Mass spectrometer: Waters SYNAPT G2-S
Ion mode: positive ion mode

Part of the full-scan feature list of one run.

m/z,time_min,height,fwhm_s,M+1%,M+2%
156.965,3.40,1.0e2,5,-,-
135.045,3.40,7.7e1,5,-,-
233.071,3.40,1.1e2,2,-,-
126.023,3.41,2.6e2,1,-,-
384.563,3.41,2.6e2,3,-,-
338.970,3.42,9.4e1,2,-,-
187.125,3.42,8.0e1,2,-,-
149.023,3.43,2.3e2,6,-,-
157.043,3.43,2.7e2,3,-,-
84.996,3.43,2.1e2,2,-,-
413.265,3.43,9.1e1,6,-,-
170.130,3.43,1.3e2,3,-,-
128.954,3.44,2.3e2,2,-,-
139.049,3.44,9.0e1,3,-,-
214.953,3.44,2.9e2,3,-,-
195.120,3.44,6.8e1,4,-,-
281.100,3.46,1.1e2,2,-,-
112.922,3.46,8.8e1,2,-,-
158.996,3.47,8.2e1,5,-,-
136.931,3.47,2.0e2,3,-,-
180.980,3.47,8.9e1,3,-,-
155.155,3.47,6.7e1,2,-,-
143.019,3.48,1.4e2,2,-,-
320.919,3.49,1.0e2,4,-,-
150.113,3.50,3.2e2,4,-,-
111.092,3.50,2.2e2,3,-,-
197.132,3.50,1.8e2,4,-,-
122.062,3.51,1.9e2,4,-,-
508.006,3.51,8.2e1,4,-,-
768.118,3.52,7.3e1,4,-,-
170.128,3.52,1.8e2,5,-,-
130.933,3.52,9.7e1,6,-,-
202.921,3.52,7.1e1,4,-,-
83.999,3.53,1.4e2,4,-,-
177.127,3.53,8.8e1,3,-,-
128.953,3.54,2.3e2,1,-,-
105.034,3.54,9.4e1,4,-,-
159.059,3.54,1.3e2,4,-,-
140.093,3.54,1.0e2,8,-,-
296.955,3.54,5.1e1,4,-,-
104.991,3.56,7.5e1,5,-,-
158.013,3.57,2.4e2,3,-,-
142.035,3.57,1.7e2,8,-,-
338.965,3.57,1.0e2,11,-,-
280.101,3.61,2.3e2,4,-,-
198.977,3.61,9.2e1,8,-,-
84.996,3.61,1.3e2,9,-,-
170.095,3.61,1.3e2,7,-,-
125.026,3.61,2.4e2,2,-,-
122.060,3.61,1.6e2,2,-,-
156.076,3.61,1.5e2,3,-,-
157.042,3.62,1.4e2,7,-,-
129.103,3.62,1.1e2,3,-,-
210.112,3.63,8.6e1,3,-,-
133.064,3.65,1.2e2,3,-,-
429.241,3.65,8.4e1,5,-,-
219.056,3.65,7.6e1,3,-,-
105.034,3.65,4.5e1,3,-,-
281.099,3.65,1.5e2,2,-,-
139.050,3.65,1.2e2,7,-,-
149.023,3.66,2.2e2,3,-,-
260.955,3.67,5.9e1,2,-,-
104.991,3.67,6.8e1,2,-,-
214.954,3.68,3.5e2,4,-,-
236.895,3.68,5.5e1,2,-,-
101.009,3.68,2.0e2,4,-,-
240.989,3.68,1.9e2,3,-,-
198.976,3.68,1.6e2,3,-,-
157.045,3.68,2.9e2,2,-,-
158.014,3.68,1.4e2,4,-,-
183.113,3.69,3.3e2,4,-,-
139.050,3.69,1.5e2,3,-,-
322.988,3.69,8.0e1,2,-,-
338.967,3.71,1.5e2,8,-,-
171.150,3.71,2.2e2,7,-,-
142.033,3.71,1.5e2,4,-,-
187.144,3.73,1.9e2,3,-,-
83.999,3.73,1.3e2,4,-,-
301.075,3.73,1.2e2,4,-,-
125.027,3.73,1.2e2,3,-,-
103.006,3.73,1.0e2,2,-,-
111.092,3.74,2.2e2,2,-,-
161.094,3.74,1.9e2,2,-,-
126.021,3.74,1.5e2,2,-,-
132.103,3.74,5.9e1,3,-,-
102.969,3.75,1.8e2,9,-,-
170.095,3.75,7.2e1,3,-,-
84.995,3.75,1.2e2,4,-,-
236.897,3.75,8.8e1,4,-,-
126.078,3.75,6.7e1,4,-,-
240.987,3.75,3.1e2,3,-,-
164.128,3.75,1.3e2,3,-,-
170.130,3.76,1.8e2,5,-,-
199.181,3.76,1.8e2,4,-,-
197.128,3.77,1.4e2,5,-,-
341.095,3.77,9.8e1,9,-,-
187.144,3.78,2.5e2,3,-,-
136.930,3.81,2.3e2,4,-,-
508.001,3.81,2.1e2,3,-,-
157.975,3.82,1.2e2,4,-,-
130.933,3.82,1.2e2,11,-,-
187.126,3.83,1.5e2,2,-,-
158.015,3.83,1.5e2,3,-,-
125.028,3.83,1.3e2,4,-,-
154.933,3.83,9.7e1,2,-,-
170.096,3.84,1.7e2,2,-,-
139.049,3.84,1.1e2,2,-,-
100.972,3.84,7.1e1,5,-,-
186.057,3.85,5.7e1,5,-,-
126.022,3.85,2.8e2,5,-,-
149.024,3.85,2.4e2,2,-,-
157.045,3.85,1.4e2,2,-,-
84.995,3.85,1.6e2,3,-,-
132.102,3.85,1.2e2,6,-,-
261.125,3.85,9.6e1,6,-,-
186.891,3.85,8.6e1,2,-,-
768.120,3.86,3.1e2,2,-,-
767.113,3.88,9.4e1,4,-,-
99.979,3.88,1.7e2,4,-,-
143.018,3.89,7.3e1,3,-,-
214.954,3.90,3.2e2,14,-,-
157.043,3.90,2.2e2,10,-,-
159.059,3.90,1.4e2,2,-,-
126.022,3.91,1.8e2,2,-,-
154.978,3.91,8.6e1,4,-,-
385.065,3.91,8.5e1,4,-,-
210.112,3.91,7.9e1,5,-,-
240.986,3.93,3.1e2,2,-,-
355.070,3.93,6.2e1,3,-,-
384.565,3.93,3.0e2,11,-,-
104.993,3.94,7.5e1,9,-,-
195.121,3.94,1.8e2,4,-,-
254.945,3.94,1.1e2,8,-,-
261.128,3.94,1.0e2,6,-,-
181.107,3.95,6.2e1,5,-,-
159.058,3.97,2.2e2,3,-,-
139.050,3.98,9.0e1,3,-,-
122.060,4.01,1.2e2,5,-,-
113.952,4.01,7.4e1,5,-,-
199.180,4.02,1.5e2,7,-,-
301.073,4.02,1.3e2,6,-,-
182.191,4.03,5.0e1,5,-,-
128.954,4.04,2.3e2,12,-,-
158.012,4.04,2.0e2,9,-,-
157.041,4.04,1.9e2,4,-,-
83.999,4.04,1.4e2,8,-,-
84.996,4.04,1.3e2,4,-,-
403.536,4.05,1.2e2,12,-,-
111.093,4.06,3.4e2,2,-,-
172.944,4.06,2.1e2,5,-,-
132.103,4.06,1.4e2,4,-,-
157.974,4.06,1.1e2,4,-,-
198.976,4.06,1.0e2,4,-,-
84.996,4.08,1.2e2,3,-,-
183.112,4.09,3.5e2,2,-,-
125.027,4.09,2.9e2,3,-,-
170.097,4.09,2.0e2,5,-,-
177.128,4.09,1.9e2,6,-,-
210.113,4.09,1.8e2,13,-,-
129.103,4.09,9.3e1,9,-,-
197.126,4.10,1.8e2,4,-,-
786.099,4.10,1.2e2,4,-,-
819.047,4.11,3.3e2,5,-,-
786.586,4.11,2.2e2,15,-,-
808.062,4.11,1.9e2,5,-,-
161.095,4.11,1.4e2,8,-,-
139.052,4.11,8.3e1,7,-,-
769.114,4.13,2.3e2,8,-,-
827.036,4.14,9.8e1,6,-,-
758.105,4.15,1.7e2,7,-,-
1027.222,4.16,7.6e1,6,-,-
512.079,4.17,2.2e2,3,-,-
797.573,4.17,2.1e2,5,-,-
808.569,4.17,1.4e2,6,-,-
1106.193,4.17,1.4e2,6,-,-
171.149,4.18,2.9e2,16,-,-
83.999,4.18,1.4e2,7,-,-
240.987,4.19,2.0e2,6,-,-
257.969,4.19,1.6e2,5,-,-
789.593,4.19,1.5e2,9,86,-
429.030,4.19,1.2e2,5,-,-
128.952,4.19,1.1e2,5,-,-
758.113,4.19,2.5e2,4,-,-
125.026,4.19,2.5e2,4,-,-
142.036,4.19,1.4e2,9,-,-
116.986,4.22,1.3e2,4,-,-
241.986,4.22,8.7e1,5,-,-
84.996,4.22,7.2e1,2,-,-
403.539,4.23,1.6e2,5,-,-
187.146,4.23,1.6e2,4,-,-
768.621,4.24,2.8e2,4,-,-
789.088,4.24,2.5e2,12,-,-
137.064,4.24,9.5e1,4,-,-
155.117,4.24,9.4e1,2,-,-
797.585,4.25,1.1e2,6,-,-
508.008,4.25,2.5e2,6,-,-
130.933,4.27,1.7e2,3,-,-
129.102,4.27,1.3e2,4,-,-
105.033,4.27,7.7e1,5,-,-
149.024,4.29,3.3e2,5,-,-
